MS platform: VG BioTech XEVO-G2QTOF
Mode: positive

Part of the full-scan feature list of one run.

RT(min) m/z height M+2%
1.02 198.150 2.1e2 -
1.06 130.966 1.6e2 -
1.07 202.949 4.1e2 -
1.07 175.021 2.6e2 -
1.07 129.015 2.5e2 -
1.07 115.041 1.4e2 -
1.08 381.213 4.3e2 -
1.08 359.923 1.4e2 -
1.08 495.023 1.4e2 -
1.09 206.957 2.4e2 -
1.09 363.972 1.6e2 -
1.09 186.998 1.5e2 -
1.10 286.926 3.9e2 -
1.10 233.063 3.6e2 -
1.10 162.023 3.5e2 -
1.10 177.956 2.5e2 -
1.10 421.836 1.4e2 -
1.11 285.911 2.6e2 -
1.11 278.937 1.4e2 -
1.11 111.079 1.3e2 -
1.11 293.007 2.9e2 -
1.11 113.964 2.6e2 -
1.11 89.024 2.5e2 -
1.11 99.008 1.3e2 -
1.11 176.996 1.3e2 -
1.12 89.021 2.7e2 -
1.12 262.093 2.1e2 -
1.12 150.054 1.6e2 -
1.12 188.950 1.5e2 -
1.12 324.969 1.5e2 -
1.12 277.032 1.4e2 -
1.12 368.003 1.4e2 -
1.12 161.043 1.3e2 -
1.14 229.972 2.7e2 -
1.14 127.040 1.2e2 -
1.15 263.013 3.6e2 -
1.15 131.034 2.4e2 -
1.15 246.092 2.4e2 -
1.15 113.022 1.5e2 -
1.15 184.981 1.4e2 -
1.16 230.993 3.1e2 -
1.16 148.063 2.3e2 -
1.16 230.983 1.9e2 -
1.16 264.108 1.9e2 -
1.16 131.029 1.6e2 -
1.19 327.930 1.4e2 -
1.19 171.145 1.4e2 -
1.20 174.074 3.3e2 -
1.20 229.951 2.7e2 -
1.20 96.961 1.5e2 -
1.20 133.031 1.8e2 -
1.21 130.966 3.7e2 -
1.21 174.076 1.8e2 -
1.21 189.042 1.2e2 -
1.22 381.082 2.9e2 -
1.22 147.027 2.5e2 -
1.22 210.929 1.7e2 -
1.22 244.085 1.3e2 -
1.23 111.008 3.9e2 -
1.24 205.950 2.5e2 -
1.24 113.961 2.4e2 -
1.24 393.984 2.0e2 -
1.24 84.046 2.0e2 -
1.24 130.965 3.0e2 -
1.24 186.111 2.0e2 -
1.25 128.950 4.2e2 -
1.25 144.102 1.4e2 -
1.26 302.132 1.9e2 -
1.26 335.951 2.4e2 -
1.26 147.073 1.9e2 -
1.27 184.989 1.5e2 -
1.27 130.019 1.3e2 -
1.28 143.956 1.4e2 -
1.28 111.005 3.4e2 -
1.28 127.039 1.5e2 -
1.28 172.063 1.4e2 -
1.29 277.030 2.0e2 -
1.29 172.057 1.7e2 -
1.29 262.087 1.6e2 -
1.29 201.956 1.5e2 -
1.30 140.005 2.4e2 -
1.30 291.947 1.7e2 -
1.30 346.043 1.5e2 -
1.30 348.068 3.4e2 -
1.30 215.018 1.6e2 -
1.31 283.201 1.4e2 -
1.34 345.132 3.6e2 -
1.34 226.067 2.6e2 -
1.34 102.057 1.6e2 -
1.34 426.006 1.6e2 -
1.36 100.039 4.1e2 -
1.36 343.112 4.0e2 -
1.36 442.156 3.8e2 -
1.36 226.072 3.8e2 -
1.36 148.063 2.8e2 -
1.36 346.045 1.8e2 -
1.37 305.964 2.5e2 -
1.37 308.043 1.6e2 -
1.37 76.022 1.4e2 -
1.37 578.109 1.3e2 -
1.38 76.021 2.7e2 -
1.38 231.097 1.9e2 -
1.39 291.062 2.6e2 -
1.39 615.178 1.8e2 -
1.39 571.176 1.7e2 -
1.39 624.106 1.4e2 -
1.39 181.049 1.4e2 -
1.40 180.048 3.5e2 -
1.40 102.053 2.6e2 -
1.40 251.069 2.3e2 -
1.41 571.194 3.6e2 -
1.41 340.082 1.7e2 -
1.41 234.066 1.6e2 -
1.42 233.979 2.9e2 -
1.42 571.204 2.4e2 -
1.42 304.064 1.9e2 -
1.42 198.151 1.5e2 -
1.44 247.106 1.4e2 -
1.44 303.060 1.3e2 -
1.47 347.146 3.8e2 -
1.47 247.096 1.7e2 -
1.47 427.015 1.7e2 -
1.47 286.088 1.6e2 -
1.47 323.976 1.4e2 -
1.48 426.010 2.4e2 -
1.48 438.968 1.6e2 -
1.48 664.127 1.3e2 -
1.49 409.024 2.1e2 -
1.50 437.975 3.6e2 -
1.50 201.956 3.5e2 -
1.51 291.950 3.1e2 -
1.51 175.027 2.6e2 -
1.51 438.983 2.2e2 -
1.51 336.947 1.3e2 -
1.52 175.023 2.8e2 -
1.52 102.055 1.8e2 -
1.52 175.017 1.3e2 -
1.53 148.062 2.6e2 -
1.53 228.124 2.1e2 -
1.53 201.958 1.6e2 -
1.53 130.022 1.9e2 -
1.53 332.558 1.4e2 -
1.53 160.110 1.3e2 -
1.53 113.960 1.3e2 -
1.55 437.967 3.0e2 -
1.55 190.074 2.1e2 -
1.55 524.061 1.4e2 -
1.57 302.065 2.3e2 -
1.57 428.042 2.1e2 -
1.57 182.081 1.5e2 -
1.58 287.978 1.7e2 -
1.58 202.948 2.6e2 -
1.58 158.001 1.9e2 -
1.58 140.105 1.3e2 -
1.61 157.016 2.2e2 -
1.61 84.046 2.1e2 -
1.62 143.960 1.3e2 -
1.62 162.076 1.9e2 -
1.63 98.983 2.1e2 -
1.63 116.068 1.7e2 -
1.63 130.006 1.5e2 -
1.63 190.073 2.1e2 -
1.63 256.134 1.6e2 -
1.63 147.075 1.5e2 -
1.63 144.065 1.3e2 -
1.64 228.965 3.0e2 -
1.64 157.011 2.6e2 -
1.64 182.075 1.4e2 -
1.64 184.990 1.4e2 -
1.65 198.149 1.9e2 -
1.65 190.066 1.9e2 -
1.65 123.051 1.9e2 -
1.65 158.001 1.7e2 -
1.65 160.111 1.4e2 -
1.67 128.955 1.6e2 -
1.69 128.950 4.0e2 -
1.69 335.941 1.3e2 -
1.69 135.946 1.6e2 -
1.69 193.926 1.4e2 -
1.70 129.020 3.3e2 -
1.70 228.964 1.4e2 -
1.70 148.060 3.1e2 -
1.70 157.014 2.1e2 -
1.71 202.948 3.6e2 -
1.71 381.079 1.4e2 -
1.72 172.058 1.9e2 -
1.72 142.095 1.5e2 -
1.73 123.054 1.8e2 -
1.73 158.119 2.0e2 -
1.74 321.206 2.2e2 -
1.74 186.957 1.4e2 -
1.76 111.080 4.0e2 -
1.76 113.961 2.4e2 -
1.76 130.970 2.2e2 -
1.76 190.068 1.9e2 -
1.77 179.050 2.0e2 -
1.77 189.952 2.0e2 -
1.77 147.042 1.9e2 -
1.78 241.155 1.4e2 -
1.78 355.081 1.3e2 -
1.78 113.034 1.7e2 -
1.78 123.044 1.6e2 -
1.78 170.064 1.5e2 -
1.79 199.988 1.4e2 -
1.80 113.964 2.0e2 -
1.80 175.086 2.0e2 -
1.80 138.091 1.4e2 -
1.80 247.123 1.3e2 -
1.81 133.108 2.1e2 -
1.82 355.073 2.3e2 -
1.82 298.571 1.7e2 -
1.82 230.985 1.5e2 -
1.82 476.123 1.5e2 -
1.82 169.975 1.4e2 -
1.82 613.158 2.3e2 -
1.82 140.105 1.3e2 -
1.83 166.071 2.5e2 -
1.83 186.959 1.8e2 -
1.83 538.130 1.6e2 -
1.84 613.175 1.6e2 -
1.84 116.069 2.8e2 -
1.85 200.168 1.5e2 -
1.85 96.961 1.4e2 -
1.86 202.988 3.1e2 -
1.86 185.986 2.8e2 -
1.86 288.039 1.9e2 -
1.86 242.034 1.7e2 -
1.87 136.062 2.7e2 -
1.87 176.039 2.3e2 -
1.87 216.122 1.6e2 -
1.87 230.979 1.2e2 -
1.88 87.098 1.3e2 -
1.90 200.158 2.4e2 -
1.90 184.985 1.4e2 -
1.91 129.017 3.0e2 -
1.91 110.021 1.6e2 -
1.91 116.073 1.3e2 -
1.91 154.990 1.2e2 -
1.92 284.104 2.9e2 -
1.92 86.099 2.2e2 -
1.92 158.004 3.0e2 -
1.92 137.043 2.8e2 -
1.92 138.051 1.6e2 -
1.92 405.100 1.6e2 -
1.94 186.076 2.9e2 -
1.94 143.032 1.5e2 -
1.94 169.976 2.3e2 -
1.95 138.055 2.9e2 -
1.95 186.959 1.5e2 -
1.95 186.949 1.2e2 -
1.96 325.141 2.6e2 -
1.96 259.072 1.4e2 -
1.98 165.054 3.1e2 -
1.98 148.060 2.0e2 -
1.98 116.054 1.7e2 -
1.99 467.055 2.0e2 -
1.99 184.063 1.3e2 -
1.99 186.955 2.6e2 -
1.99 217.074 1.4e2 -
2.00 353.081 3.5e2 -
2.00 139.037 1.9e2 -
2.00 291.086 1.6e2 -
2.00 154.988 1.5e2 -
2.01 203.082 3.5e2 -
2.01 111.019 1.7e2 -
2.01 109.066 1.4e2 -
2.01 147.077 1.3e2 -
2.02 221.091 3.0e2 -
2.05 467.047 2.9e2 -
2.06 129.054 3.2e2 -
2.06 157.047 2.5e2 -
2.06 145.048 1.9e2 -
2.06 371.139 1.9e2 -
2.06 230.103 1.6e2 -
2.07 153.040 3.3e2 -
2.07 605.247 1.6e2 -
2.07 97.025 1.2e2 -
2.07 169.978 2.4e2 -
2.07 206.100 2.0e2 -
2.07 111.043 1.5e2 -
2.08 303.084 4.2e2 -
2.08 253.133 2.4e2 -
2.08 130.053 1.3e2 -
2.08 318.038 1.2e2 -
2.09 199.988 1.8e2 -
2.09 116.070 1.7e2 -
2.10 202.951 3.7e2 -
2.10 342.144 2.9e2 -
2.10 233.981 1.3e2 -
2.10 128.952 3.3e2 -
2.10 180.087 2.6e2 -
2.11 209.040 1.3e2 -
2.11 342.134 3.3e2 -
2.12 259.125 2.1e2 -
2.12 292.045 1.6e2 -
2.12 96.960 1.4e2 -
2.12 286.138 2.4e2 -
2.12 166.083 2.2e2 -
2.13 111.020 2.3e2 -
2.13 300.150 1.8e2 -
2.15 345.143 2.4e2 -
2.16 113.964 1.9e2 -
2.16 130.048 1.8e2 -
2.16 307.082 1.8e2 -
2.16 337.095 1.3e2 -
2.17 98.983 1.7e2 -
2.17 185.130 1.6e2 -
2.17 130.007 3.2e2 -
2.17 171.992 2.6e2 -
2.17 254.106 1.4e2 -
2.17 150.072 2.5e2 -
2.17 147.065 1.8e2 -
2.17 327.105 1.4e2 -
2.17 186.955 3.2e2 -
2.17 166.085 1.4e2 -
2.18 411.065 3.2e2 -
2.18 113.960 1.8e2 -
2.18 443.157 1.7e2 -
2.18 148.059 1.6e2 -
2.18 328.195 1.6e2 -
2.18 467.058 1.4e2 -
2.18 139.037 3.5e2 -
2.18 111.019 3.1e2 -
2.18 130.050 2.6e2 -
2.18 321.096 2.1e2 -
2.18 143.040 1.4e2 -
2.18 129.053 1.3e2 -
2.21 106.065 2.3e2 -
2.21 467.046 2.0e2 -
2.21 147.931 1.8e2 -
2.21 286.129 1.5e2 -
2.21 153.140 1.3e2 -
2.21 157.047 2.9e2 -
2.22 182.984 2.8e2 -
2.22 157.049 2.7e2 -
2.22 129.055 1.8e2 -
2.22 368.098 1.8e2 -
2.22 188.126 2.7e2 -
2.22 371.096 1.8e2 -
2.22 113.965 2.0e2 -
2.23 353.085 2.1e2 -
2.23 138.057 2.1e2 -
2.23 130.010 2.0e2 -
2.23 308.092 2.0e2 -
2.23 84.045 1.6e2 -
2.23 127.045 1.5e2 -
2.23 291.088 1.5e2 -
2.24 164.040 1.8e2 -
2.24 337.089 1.4e2 -
2.24 308.088 3.0e2 -
2.24 138.053 2.6e2 -
2.27 132.053 1.6e2 -
2.28 158.068 3.2e2 -
2.28 121.063 2.2e2 -
2.28 107.049 2.1e2 -
2.28 103.057 1.4e2 -
2.29 159.961 2.0e2 -
2.29 202.955 1.9e2 -
2.29 605.231 1.7e2 -
2.29 361.142 1.4e2 -
2.29 103.053 1.4e2 -
2.29 307.080 1.3e2 -
2.30 135.067 3.9e2 -
2.30 135.569 2.0e2 -
2.30 355.105 1.5e2 -
2.30 542.222 1.4e2 -
2.31 202.949 3.6e2 -
2.31 206.047 3.2e2 -
2.31 128.952 2.8e2 -
2.31 542.214 1.6e2 -
2.31 149.925 1.3e2 -
2.31 156.965 1.2e2 -
2.31 158.074 3.2e2 -
2.31 171.993 2.5e2 -
2.32 237.089 2.5e2 -
2.32 180.089 2.0e2 -
2.32 149.061 1.5e2 -
2.33 130.007 3.1e2 -
2.33 127.075 2.8e2 -
2.33 130.048 2.1e2 -
2.33 415.092 1.3e2 -
2.33 171.149 1.6e2 -
2.36 102.013 2.3e2 -
2.36 113.960 1.9e2 -
2.36 165.052 1.5e2 -
2.36 251.140 3.7e2 -
2.36 183.065 1.4e2 -
2.37 143.037 2.3e2 -
2.37 195.124 1.3e2 -
2.37 153.091 1.5e2 -
2.37 98.985 1.5e2 -
2.37 163.036 1.4e2 -
2.37 197.077 2.9e2 -
2.37 111.023 1.5e2 -
2.37 113.966 1.4e2 -
2.37 199.992 1.3e2 -
2.38 120.079 2.5e2 -
2.38 384.105 1.6e2 -
2.38 147.931 1.5e2 -
2.38 384.119 1.5e2 -
